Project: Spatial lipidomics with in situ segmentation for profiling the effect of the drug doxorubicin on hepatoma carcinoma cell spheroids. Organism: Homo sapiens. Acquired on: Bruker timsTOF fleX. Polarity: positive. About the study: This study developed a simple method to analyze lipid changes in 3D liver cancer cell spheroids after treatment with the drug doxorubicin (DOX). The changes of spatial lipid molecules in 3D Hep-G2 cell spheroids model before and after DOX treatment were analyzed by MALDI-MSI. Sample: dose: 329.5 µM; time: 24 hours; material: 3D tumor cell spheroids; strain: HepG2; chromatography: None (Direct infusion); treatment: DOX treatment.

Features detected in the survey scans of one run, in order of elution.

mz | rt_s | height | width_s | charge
569.910 | 65 | 4.8e3 | 1 | -
359.972 | 65 | 9.1e3 | 1 | -
723.934 | 65 | 7.0e3 | 0 | -
497.981 | 65 | 6.1e3 | 1 | -
722.928 | 65 | 4.4e3 | 0 | -
433.233 | 65 | 7.2e3 | 1 | 1
274.270 | 65 | 5.7e3 | 1 | 1
247.084 | 65 | 5.3e3 | 1 | 1
570.918 | 65 | 1.4e4 | 0 | 1
357.972 | 65 | 1.2e4 | 0 | 1
587.920 | 65 | 8.1e3 | 0 | -
375.983 | 65 | 6.8e3 | 0 | -
723.934 | 65 | 5.4e3 | 0 | 1
433.232 | 66 | 5.2e3 | 1 | -
274.270 | 66 | 5.2e3 | 0 | 1
247.084 | 66 | 4.3e3 | 1 | 1
570.918 | 66 | 1.0e4 | 0 | 1
357.973 | 66 | 1.0e4 | 0 | -
359.972 | 66 | 6.9e3 | 1 | 1
587.920 | 66 | 6.9e3 | 0 | 1
375.983 | 66 | 6.7e3 | 0 | 1
497.982 | 66 | 4.9e3 | 0 | -
357.972 | 67 | 1.0e4 | 0 | 1
375.983 | 67 | 6.7e3 | 0 | -
274.270 | 67 | 6.4e3 | 0 | -
497.981 | 67 | 5.2e3 | 1 | 1
245.041 | 67 | 4.7e3 | 0 | -
250.915 | 68 | 4.7e3 | 0 | -
433.233 | 68 | 7.3e3 | 1 | 1
357.973 | 68 | 6.6e3 | 1 | -
570.918 | 68 | 5.6e3 | 1 | 1
274.270 | 68 | 5.5e3 | 1 | 1
359.972 | 68 | 5.4e3 | 1 | 1
433.233 | 69 | 7.8e3 | 0 | 1
722.928 | 69 | 4.6e3 | 0 | -
777.853 | 69 | 4.3e3 | 0 | 1
570.918 | 69 | 1.7e4 | 0 | 1
357.973 | 69 | 1.4e4 | 0 | 1
587.921 | 69 | 9.5e3 | 0 | 1
375.983 | 69 | 8.7e3 | 0 | 1
497.981 | 69 | 7.2e3 | 0 | 1
247.084 | 69 | 6.8e3 | 0 | 1
723.934 | 69 | 6.8e3 | 0 | 1
274.270 | 69 | 6.5e3 | 0 | 1
719.939 | 69 | 5.4e3 | 0 | 1
203.059 | 69 | 4.7e3 | 0 | 1
379.977 | 69 | 4.7e3 | 0 | -
383.949 | 69 | 6.4e3 | 0 | 1
357.972 | 70 | 7.2e3 | 0 | -
587.920 | 70 | 6.1e3 | 1 | -
250.915 | 70 | 4.5e3 | 0 | -
357.972 | 70 | 1.2e4 | 0 | -
570.917 | 70 | 1.1e4 | 0 | -
375.983 | 70 | 8.3e3 | 0 | -
587.920 | 70 | 8.1e3 | 0 | -
381.813 | 71 | 1.4e4 | 0 | -
570.918 | 71 | 1.6e4 | 0 | 1
357.973 | 71 | 1.3e4 | 0 | 1
587.921 | 71 | 1.0e4 | 0 | 1
497.981 | 71 | 7.2e3 | 0 | 1
375.983 | 71 | 7.2e3 | 1 | 1
247.084 | 71 | 4.9e3 | 0 | 1
723.934 | 71 | 4.8e3 | 0 | 1
719.939 | 71 | 4.8e3 | 0 | 1
569.911 | 71 | 4.4e3 | 0 | -
379.977 | 71 | 4.9e3 | 1 | -
433.233 | 71 | 8.7e3 | 0 | -
274.270 | 71 | 5.2e3 | 1 | 1
383.949 | 71 | 4.6e3 | 1 | -
273.035 | 72 | 2.4e4 | 1 | 1
570.918 | 72 | 1.4e4 | 0 | 1
357.972 | 72 | 9.4e3 | 1 | 1
587.920 | 72 | 7.5e3 | 0 | 1
375.983 | 72 | 5.2e3 | 1 | 1
497.981 | 72 | 5.1e3 | 1 | 1
273.035 | 72 | 2.1e4 | 1 | 1
570.918 | 72 | 1.2e4 | 0 | 1
357.972 | 72 | 9.9e3 | 0 | 1
587.920 | 72 | 6.9e3 | 0 | 1
375.983 | 72 | 5.2e3 | 0 | 1
723.934 | 72 | 4.9e3 | 0 | 1
250.915 | 72 | 4.7e3 | 1 | -
497.981 | 72 | 4.3e3 | 0 | 1
570.917 | 73 | 6.6e3 | 0 | 1
357.973 | 73 | 7.4e3 | 0 | 1
375.983 | 73 | 4.4e3 | 0 | 1
433.233 | 74 | 6.8e3 | 0 | 1
344.964 | 74 | 2.5e4 | 1 | 1
362.973 | 74 | 2.4e4 | 1 | 1
357.972 | 74 | 7.2e3 | 1 | -
570.918 | 74 | 6.4e3 | 1 | -
359.972 | 74 | 4.6e3 | 1 | -
273.035 | 74 | 2.3e4 | 0 | 1
250.915 | 74 | 5.4e3 | 1 | -
382.820 | 75 | 2.5e4 | 0 | 1
381.813 | 75 | 1.6e4 | 0 | -
495.708 | 75 | 1.1e4 | 0 | -
246.806 | 75 | 4.8e3 | 0 | -
364.810 | 75 | 4.6e3 | 0 | -
494.715 | 75 | 4.4e3 | 0 | -
433.233 | 75 | 8.7e3 | 0 | 1
357.973 | 75 | 6.6e3 | 1 | 1
497.981 | 75 | 5.3e3 | 1 | 1
570.918 | 75 | 7.0e3 | 1 | 1
587.920 | 75 | 4.6e3 | 1 | -
247.084 | 76 | 6.7e3 | 1 | -
496.715 | 76 | 2.3e4 | 0 | 1
382.820 | 76 | 2.1e4 | 0 | 1
570.918 | 76 | 1.9e4 | 0 | 1
357.973 | 76 | 1.4e4 | 1 | 1
381.813 | 76 | 1.2e4 | 0 | -
587.920 | 76 | 1.2e4 | 0 | 1
495.708 | 76 | 9.0e3 | 0 | -
375.983 | 76 | 8.5e3 | 1 | 1
497.981 | 76 | 7.7e3 | 0 | 1
723.934 | 76 | 7.6e3 | 0 | 1
433.233 | 76 | 6.3e3 | 0 | 1
719.939 | 76 | 6.3e3 | 0 | -
360.701 | 76 | 5.8e3 | 0 | -
379.977 | 76 | 5.6e3 | 0 | -
722.927 | 76 | 5.3e3 | 0 | -
246.806 | 76 | 4.9e3 | 0 | -
777.852 | 76 | 4.9e3 | 0 | -
360.960 | 76 | 4.6e3 | 0 | -
569.911 | 76 | 4.5e3 | 1 | -
274.270 | 76 | 5.2e3 | 0 | -
365.012 | 77 | 1.9e4 | 0 | 1
347.002 | 77 | 1.2e4 | 0 | 1
364.005 | 77 | 6.5e3 | 0 | -
210.988 | 77 | 6.5e3 | 0 | -
198.994 | 77 | 6.5e3 | 0 | -
192.977 | 77 | 6.3e3 | 0 | -
345.995 | 77 | 5.7e3 | 0 | -
386.994 | 77 | 5.1e3 | 0 | -
321.023 | 77 | 4.6e3 | 0 | -
406.937 | 77 | 4.5e3 | 0 | 1
433.233 | 77 | 4.8e3 | 1 | -
570.918 | 77 | 2.2e4 | 0 | 1
587.920 | 77 | 1.2e4 | 0 | 1
357.972 | 77 | 1.1e4 | 0 | 1
497.981 | 77 | 7.9e3 | 0 | 1
723.934 | 77 | 7.0e3 | 0 | 1
375.983 | 77 | 6.4e3 | 0 | 1
777.852 | 77 | 6.0e3 | 0 | 1
569.910 | 77 | 5.6e3 | 0 | -
722.928 | 77 | 4.8e3 | 0 | -
379.977 | 77 | 4.7e3 | 0 | -
719.939 | 77 | 4.5e3 | 0 | 1
433.233 | 78 | 1.3e4 | 0 | 1
274.270 | 78 | 5.7e3 | 1 | -
357.973 | 78 | 1.1e4 | 1 | -
359.972 | 78 | 7.9e3 | 1 | -
497.981 | 78 | 6.9e3 | 1 | 1
375.983 | 78 | 6.3e3 | 1 | 1
250.915 | 78 | 4.3e3 | 1 | -
570.918 | 78 | 2.0e4 | 1 | 1
587.920 | 78 | 1.2e4 | 1 | -
723.934 | 78 | 6.4e3 | 1 | -
777.852 | 78 | 5.3e3 | 1 | 1
719.939 | 78 | 4.7e3 | 1 | -
245.041 | 79 | 5.1e3 | 1 | -
433.233 | 79 | 8.3e3 | 1 | -
245.040 | 79 | 5.8e3 | 1 | -
570.918 | 79 | 2.4e4 | 1 | 1
357.973 | 79 | 1.5e4 | 1 | 1
587.920 | 79 | 1.5e4 | 0 | 1
375.983 | 79 | 8.6e3 | 0 | 1
497.982 | 79 | 8.2e3 | 1 | 1
569.910 | 79 | 6.8e3 | 0 | -
379.977 | 79 | 6.1e3 | 1 | -
247.084 | 79 | 5.6e3 | 1 | 1
274.270 | 79 | 4.7e3 | 1 | 1
723.934 | 79 | 8.0e3 | 0 | 1
719.939 | 79 | 6.6e3 | 1 | 1
777.852 | 79 | 6.3e3 | 0 | 1
722.928 | 79 | 5.3e3 | 1 | -
342.969 | 79 | 4.3e3 | 1 | 1
495.707 | 80 | 2.2e4 | 1 | -
364.810 | 80 | 1.4e4 | 0 | -
246.806 | 80 | 9.4e3 | 0 | -
610.610 | 80 | 8.7e3 | 0 | -
250.915 | 80 | 8.7e3 | 0 | 1
494.715 | 80 | 8.6e3 | 0 | -
360.701 | 80 | 7.3e3 | 0 | -
452.726 | 80 | 5.8e3 | 0 | -
337.823 | 80 | 5.2e3 | 0 | 1
380.820 | 80 | 5.2e3 | 0 | -
386.811 | 80 | 4.6e3 | 0 | -
383.949 | 80 | 4.9e3 | 1 | -
433.233 | 80 | 1.1e4 | 0 | 1
274.270 | 80 | 6.0e3 | 1 | -
250.915 | 81 | 6.5e3 | 1 | -
723.934 | 81 | 5.2e3 | 1 | 1
250.915 | 81 | 5.4e3 | 0 | -
433.233 | 81 | 4.6e3 | 1 | -
570.918 | 82 | 2.0e4 | 0 | 1
357.972 | 82 | 1.3e4 | 1 | 1
587.920 | 82 | 1.1e4 | 0 | 1
375.983 | 82 | 7.6e3 | 1 | 1
497.981 | 82 | 6.5e3 | 0 | 1
